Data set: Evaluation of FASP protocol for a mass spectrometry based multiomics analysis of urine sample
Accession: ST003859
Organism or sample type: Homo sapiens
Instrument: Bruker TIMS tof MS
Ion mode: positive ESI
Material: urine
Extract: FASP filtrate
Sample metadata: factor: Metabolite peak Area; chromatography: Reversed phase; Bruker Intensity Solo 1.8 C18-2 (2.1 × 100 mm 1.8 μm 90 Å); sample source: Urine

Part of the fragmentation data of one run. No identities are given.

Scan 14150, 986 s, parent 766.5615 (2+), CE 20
57.0700 (9) 124.9976 (20) 146.9796 (12) 184.0705 (100) 755.5261 (9) 758.5535 (37) 766.5632 (17) 768.5800 (33) 769.5736 (10) 780.5394 (23)

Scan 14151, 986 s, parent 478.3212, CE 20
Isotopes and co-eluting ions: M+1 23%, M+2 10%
40.9592 (64) 55.0518 (84) 81.0732 (20) 97.9964 (20) 106.9875 (73) 161.9449 (23) 165.0842 (20) 184.0708 (98) 283.2597 (86) 374.2560 (100)

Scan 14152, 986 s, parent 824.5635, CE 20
87.0981 (17) 135.1141 (23) 146.9795 (63) 184.0717 (100) 576.5004 (17) 641.4989 (35) 808.5741 (29) 822.5278 (18) 822.6342 (22) 824.5651 (38)

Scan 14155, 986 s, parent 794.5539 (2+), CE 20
146.9792 (53) 184.0711 (100) 597.4783 (22) 780.5386 (38) 781.5403 (22) 782.5504 (19) 796.5140 (38) 806.5590 (33) 807.5609 (18) 808.5706 (41)

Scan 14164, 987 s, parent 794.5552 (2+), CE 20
146.9800 (39) 184.0702 (100) 185.0771 (10) 597.4821 (12) 780.5397 (42) 781.5444 (18) 782.5565 (19) 796.5141 (17) 806.5561 (25) 808.5684 (20)

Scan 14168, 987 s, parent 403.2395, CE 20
107.0835 (46) 124.9970 (67) 149.0612 (88) 150.0006 (49) 184.0739 (96) 186.0465 (41) 277.0956 (90) 278.2824 (54) 362.7458 (43) 403.2415 (100)

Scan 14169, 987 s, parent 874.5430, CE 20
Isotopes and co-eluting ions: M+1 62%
604.5317 (34) 623.4946 (100) 747.4840 (50) 749.4983 (47) 759.5613 (38) 780.5487 (41) 806.5561 (36) 807.5472 (60) 808.5735 (41) 874.5540 (62)

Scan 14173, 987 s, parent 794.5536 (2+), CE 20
146.9796 (40) 184.0714 (100) 575.4985 (22) 625.5079 (24) 780.5412 (69) 781.5464 (30) 782.5517 (23) 796.5148 (37) 806.5536 (32) 808.5681 (27)

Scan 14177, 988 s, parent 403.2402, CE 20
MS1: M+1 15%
82.0654 (37) 123.0398 (48) 124.9970 (61) 184.0723 (41) 187.0701 (49) 231.0770 (35) 279.0143 (29) 280.1545 (52) 283.2563 (22) 403.2408 (100)

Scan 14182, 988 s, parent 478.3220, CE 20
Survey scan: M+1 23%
44.0495 (100) 51.9538 (19) 76.0257 (19) 196.7828 (19) 212.9042 (19) 236.9897 (88) 281.9594 (19) 294.3598 (19) 309.0856 (81) 329.7681 (19)

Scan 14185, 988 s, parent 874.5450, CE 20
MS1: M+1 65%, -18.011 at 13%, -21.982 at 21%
184.0719 (65) 233.0719 (74) 623.4925 (100) 625.5062 (98) 626.5104 (84) 690.4864 (62) 736.4914 (56) 749.4949 (100) 806.5515 (79) 808.5710 (83)

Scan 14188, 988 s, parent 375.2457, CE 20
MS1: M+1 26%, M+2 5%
67.0544 (5) 100.0358 (1) 109.8783 (2) 115.9805 (1) 156.0725 (5) 167.8726 (1) 183.8595 (1) 255.2050 (1) 296.1190 (6) 375.2450 (100)

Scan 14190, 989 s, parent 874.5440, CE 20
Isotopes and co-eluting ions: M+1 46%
146.9797 (49) 184.0711 (84) 480.3360 (44) 623.4919 (100) 625.5056 (77) 781.5416 (40) 806.5497 (91) 807.5562 (45) 808.5581 (50) 874.5380 (47)

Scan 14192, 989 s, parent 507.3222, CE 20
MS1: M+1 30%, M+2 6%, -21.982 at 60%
87.9008 (4) 98.9478 (4) 108.9179 (4) 112.0484 (13) 138.9992 (4) 203.2018 (4) 311.2823 (21) 463.1485 (20) 467.0270 (10) 507.3208 (100)

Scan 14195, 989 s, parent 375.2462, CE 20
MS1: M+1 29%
40.9612 (6) 45.0320 (3) 71.0088 (3) 85.8805 (1) 92.8625 (1) 211.0332 (2) 270.3244 (4) 318.1673 (4) 356.1494 (2) 375.2454 (100)

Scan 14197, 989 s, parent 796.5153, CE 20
60.0792 (7) 124.9989 (5) 146.9802 (15) 184.0709 (100) 597.4832 (6) 739.4513 (5) 780.5396 (27) 781.5446 (15) 782.5555 (5) 796.5150 (15)

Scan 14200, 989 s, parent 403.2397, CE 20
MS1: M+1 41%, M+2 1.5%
60.0815 (23) 98.9837 (21) 131.0699 (18) 143.0853 (18) 184.0706 (35) 197.0562 (16) 228.9088 (13) 254.0543 (19) 362.9122 (15) 403.2419 (100)

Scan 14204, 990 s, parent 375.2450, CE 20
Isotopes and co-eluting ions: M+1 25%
53.9553 (1) 88.0173 (1) 112.0487 (3) 236.8081 (1) 260.1447 (3) 278.1718 (1) 282.0809 (1) 296.1205 (5) 351.9875 (1) 375.2453 (100)

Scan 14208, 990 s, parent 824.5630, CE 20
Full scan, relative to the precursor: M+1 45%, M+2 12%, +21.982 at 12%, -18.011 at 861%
184.0705 (100) 282.2711 (10) 641.4991 (26) 642.5038 (15) 763.4504 (12) 780.5385 (12) 808.5707 (25) 809.5670 (10) 822.5501 (16) 824.5568 (35)

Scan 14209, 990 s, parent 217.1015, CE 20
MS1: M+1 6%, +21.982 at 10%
40.0273 (92) 57.0689 (92) 134.0356 (24) 156.1712 (100) 212.0977 (24) 215.0515 (24)

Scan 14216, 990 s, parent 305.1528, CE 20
42.7911 (9) 48.7862 (9) 53.8653 (9) 60.5897 (9) 64.6487 (9) 81.9558 (9) 91.0512 (34) 102.3537 (10) 245.1280 (39) 305.1512 (100)

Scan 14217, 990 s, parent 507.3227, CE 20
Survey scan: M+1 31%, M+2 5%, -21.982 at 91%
44.0504 (5) 48.9576 (5) 109.1362 (5) 111.0374 (33) 226.2474 (23) 382.1909 (25) 422.2161 (16) 465.1596 (24) 467.0367 (23) 507.3251 (100)

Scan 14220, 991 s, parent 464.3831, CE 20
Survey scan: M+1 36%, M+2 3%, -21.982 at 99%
77.9591 (1) 101.0302 (1) 110.9747 (1) 124.9968 (9) 148.9237 (10) 185.0511 (4) 292.3008 (4) 387.0789 (5) 411.9707 (1) 464.3822 (100)

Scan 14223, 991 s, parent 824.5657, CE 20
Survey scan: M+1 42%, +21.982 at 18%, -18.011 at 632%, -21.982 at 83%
55.0540 (8) 184.0699 (100) 641.5038 (15) 642.4985 (14) 795.6242 (9) 808.5755 (14) 809.5765 (12) 822.5269 (11) 822.6423 (10) 824.5668 (37)

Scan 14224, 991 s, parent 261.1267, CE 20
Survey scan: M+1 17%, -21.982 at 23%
66.9306 (4) 80.0223 (4) 135.0019 (16) 136.1088 (4) 159.2083 (4) 163.8385 (4) 181.9740 (4) 208.0338 (4) 223.1708 (4) 261.1271 (100)

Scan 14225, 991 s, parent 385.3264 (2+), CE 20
57.0693 (100) 58.7227 (14) 60.0443 (94) 124.9969 (83) 176.2746 (17) 184.0706 (36) 236.2331 (72) 264.2654 (81) 338.3369 (67) 387.3083 (31)

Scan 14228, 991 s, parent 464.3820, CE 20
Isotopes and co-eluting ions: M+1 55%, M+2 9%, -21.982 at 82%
45.0301 (1) 118.1436 (1) 170.9226 (1) 175.1168 (5) 175.9189 (1) 184.0730 (5) 237.0599 (5) 312.3203 (4) 390.2278 (4) 464.3828 (100)

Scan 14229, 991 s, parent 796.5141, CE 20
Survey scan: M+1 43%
124.9968 (15) 146.9786 (26) 162.9517 (9) 184.0708 (100) 185.0734 (11) 597.4751 (15) 721.4579 (10) 780.5416 (35) 781.5453 (15) 796.5172 (30)

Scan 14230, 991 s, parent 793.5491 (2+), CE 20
86.0956 (22) 146.9797 (52) 184.0703 (100) 780.5415 (70) 781.5442 (34) 782.5547 (31) 796.5120 (34) 806.5545 (52) 807.5596 (23) 808.5667 (46)

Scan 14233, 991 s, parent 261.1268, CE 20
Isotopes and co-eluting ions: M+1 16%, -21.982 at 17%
50.0591 (4) 96.1136 (4) 115.0076 (4) 160.0384 (4) 261.1270 (100)

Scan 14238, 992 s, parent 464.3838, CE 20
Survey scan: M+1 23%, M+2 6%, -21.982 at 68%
67.0579 (9) 127.0324 (5) 136.0465 (5) 154.1585 (6) 184.0715 (3) 366.1031 (4) 405.0866 (4) 422.2969 (4) 462.7697 (6) 464.3819 (100)

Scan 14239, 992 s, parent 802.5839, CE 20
60.0803 (6) 124.9971 (14) 184.0710 (100) 185.0749 (10) 259.0287 (4) 601.5162 (6) 780.5421 (7) 784.5707 (11) 800.5679 (6) 800.6599 (10)

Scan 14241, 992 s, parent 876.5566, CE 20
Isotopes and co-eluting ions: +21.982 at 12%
146.9792 (100) 184.0703 (55) 575.4911 (59) 623.4844 (94) 624.4882 (43) 625.5084 (73) 750.5667 (43) 808.5703 (80) 809.5709 (77) 876.5513 (90)

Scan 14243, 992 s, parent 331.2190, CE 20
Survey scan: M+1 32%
51.9538 (17) 58.0631 (100) 96.0365 (17) 209.1306 (57) 232.8150 (17) 235.2403 (66) 261.1041 (17) 275.1180 (87) 281.7721 (17) 331.2198 (57)

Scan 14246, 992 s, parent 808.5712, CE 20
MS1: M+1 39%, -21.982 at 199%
146.9801 (54) 184.0706 (100) 601.5085 (11) 603.5236 (10) 623.4924 (24) 625.5093 (15) 626.5118 (8) 626.5776 (9) 806.5552 (75) 808.5699 (72)

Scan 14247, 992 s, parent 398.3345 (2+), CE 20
45.0330 (56) 57.0696 (83) 67.0531 (16) 69.0682 (34) 71.0853 (21) 85.1000 (14) 124.9982 (54) 184.0711 (100) 262.2488 (22) 264.2661 (45)

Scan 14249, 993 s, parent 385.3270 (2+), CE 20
41.3456 (9) 46.0643 (62) 57.0770 (62) 86.0963 (61) 98.9778 (51) 184.0715 (100) 261.2155 (38) 264.2629 (25) 265.2697 (59) 293.2896 (23)

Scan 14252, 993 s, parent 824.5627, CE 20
124.9990 (14) 184.0707 (100) 370.3477 (10) 641.4987 (24) 642.5065 (13) 652.5942 (13) 755.5956 (10) 808.5751 (21) 822.5284 (26) 824.5695 (28)

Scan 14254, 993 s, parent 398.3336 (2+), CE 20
45.0330 (63) 57.0697 (15) 69.0705 (20) 71.0849 (21) 109.0987 (15) 184.0713 (100) 263.2495 (15) 264.2665 (34) 271.1492 (22) 318.1023 (28)

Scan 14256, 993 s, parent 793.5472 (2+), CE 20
146.9791 (48) 184.0697 (100) 597.4780 (27) 780.5416 (62) 781.5488 (27) 782.5555 (33) 796.5146 (27) 806.5546 (32) 807.5572 (22) 808.5714 (22)

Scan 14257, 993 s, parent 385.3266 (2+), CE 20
49.0325 (6) 55.7866 (6) 56.0569 (33) 64.2525 (6) 71.0847 (42) 82.0651 (42) 86.0975 (32) 184.0714 (100) 198.2180 (27) 264.2647 (36)

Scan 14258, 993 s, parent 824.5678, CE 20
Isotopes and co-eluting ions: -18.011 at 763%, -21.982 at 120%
146.9780 (28) 184.0713 (100) 641.5046 (40) 642.5074 (32) 765.4755 (16) 808.5757 (16) 809.5825 (20) 822.5258 (30) 822.5497 (26) 824.5645 (44)

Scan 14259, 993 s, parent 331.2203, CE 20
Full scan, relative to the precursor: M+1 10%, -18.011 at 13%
40.9615 (39) 41.0369 (38) 190.0550 (11) 229.9079 (11) 265.2833 (40) 303.3751 (11) 331.2193 (100)

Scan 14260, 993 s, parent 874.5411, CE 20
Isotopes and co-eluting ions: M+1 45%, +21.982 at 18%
146.9807 (100) 184.0708 (23) 185.0745 (26) 437.1837 (17) 623.4908 (39) 625.5085 (21) 780.5457 (25) 806.5502 (17) 808.5710 (23) 815.4827 (18)

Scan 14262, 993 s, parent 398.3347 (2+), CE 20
41.0380 (63) 46.0663 (51) 60.0793 (29) 61.0405 (39) 121.0636 (54) 125.0020 (25) 166.0625 (33) 184.0709 (100) 262.2523 (42) 264.2656 (27)

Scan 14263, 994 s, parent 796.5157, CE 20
86.0968 (8) 146.9797 (23) 162.9548 (11) 184.0702 (100) 625.5126 (8) 758.5474 (7) 780.5423 (20) 781.5412 (20) 782.5538 (8) 796.5136 (30)

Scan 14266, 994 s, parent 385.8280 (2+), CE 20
72.0860 (29) 83.0763 (33) 90.0172 (24) 124.9966 (36) 184.0712 (100) 194.9905 (27) 212.9277 (31) 262.2477 (29) 264.2645 (54) 265.2657 (24)

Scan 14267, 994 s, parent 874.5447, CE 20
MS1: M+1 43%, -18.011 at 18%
86.0946 (29) 146.9799 (92) 184.0707 (51) 601.5132 (30) 623.4933 (52) 721.4674 (39) 747.4753 (29) 806.5567 (100) 807.5640 (35) 808.5678 (35)

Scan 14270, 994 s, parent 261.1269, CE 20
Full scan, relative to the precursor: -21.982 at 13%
87.1025 (3) 134.0811 (3) 247.7627 (3) 261.1277 (100)

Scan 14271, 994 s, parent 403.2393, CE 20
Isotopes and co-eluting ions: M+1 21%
43.0576 (17) 53.0378 (25) 79.0524 (54) 128.0567 (15) 184.0729 (21) 283.2596 (24) 322.1349 (21) 345.2923 (7) 358.3026 (22) 403.2422 (100)

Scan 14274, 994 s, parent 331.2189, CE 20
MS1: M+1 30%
56.0462 (53) 69.0701 (47) 128.9511 (35) 240.8011 (12) 273.2529 (43) 275.1239 (40) 306.7186 (12) 331.2208 (100)

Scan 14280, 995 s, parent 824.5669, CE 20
124.9986 (23) 146.9803 (17) 184.0708 (100) 219.2086 (14) 641.5001 (23) 808.5755 (25) 809.5787 (14) 822.5312 (44) 822.6330 (23) 824.5641 (45)

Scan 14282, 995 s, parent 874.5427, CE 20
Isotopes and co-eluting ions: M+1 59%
86.0952 (36) 146.9790 (84) 148.9249 (25) 184.0713 (100) 284.1141 (23) 623.4956 (81) 780.5467 (26) 806.5644 (48) 872.5184 (27) 874.5331 (36)

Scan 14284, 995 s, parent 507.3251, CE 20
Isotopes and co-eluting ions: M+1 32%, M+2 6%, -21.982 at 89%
53.9183 (6) 72.0787 (15) 111.0906 (6) 127.0319 (8) 197.9020 (23) 239.2309 (19) 256.1017 (30) 367.3169 (17) 395.2865 (7) 507.3199 (100)

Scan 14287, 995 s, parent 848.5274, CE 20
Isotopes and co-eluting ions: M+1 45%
146.9791 (85) 184.0700 (57) 575.4969 (42) 597.4760 (82) 598.4786 (35) 666.5698 (33) 667.5142 (30) 780.5364 (100) 781.5428 (48) 848.5311 (83)

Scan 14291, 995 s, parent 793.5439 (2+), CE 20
57.0683 (14) 146.9802 (100) 184.0707 (64) 597.4817 (23) 780.5387 (54) 781.5416 (39) 782.5534 (25) 796.5143 (19) 806.5571 (45) 807.5579 (31)

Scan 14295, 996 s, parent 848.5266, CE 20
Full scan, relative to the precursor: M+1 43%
146.9798 (77) 184.0695 (25) 575.4971 (39) 597.4760 (100) 598.4805 (28) 721.4667 (30) 722.4651 (30) 780.5413 (59) 781.5483 (64) 848.5281 (49)

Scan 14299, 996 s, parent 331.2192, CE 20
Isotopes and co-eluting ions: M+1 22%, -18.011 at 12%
62.8891 (12) 78.9824 (42) 323.8864 (12) 331.2199 (100)

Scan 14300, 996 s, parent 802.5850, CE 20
86.0963 (7) 146.9776 (13) 184.0707 (100) 185.0736 (10) 363.3538 (7) 621.4760 (8) 780.5424 (10) 781.5479 (9) 784.5734 (16) 785.5768 (10)

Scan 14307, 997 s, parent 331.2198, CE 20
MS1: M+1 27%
44.9584 (9) 64.9169 (9) 96.1012 (9) 215.9468 (9) 273.9102 (9) 279.7495 (9) 290.9129 (9) 331.2183 (100)
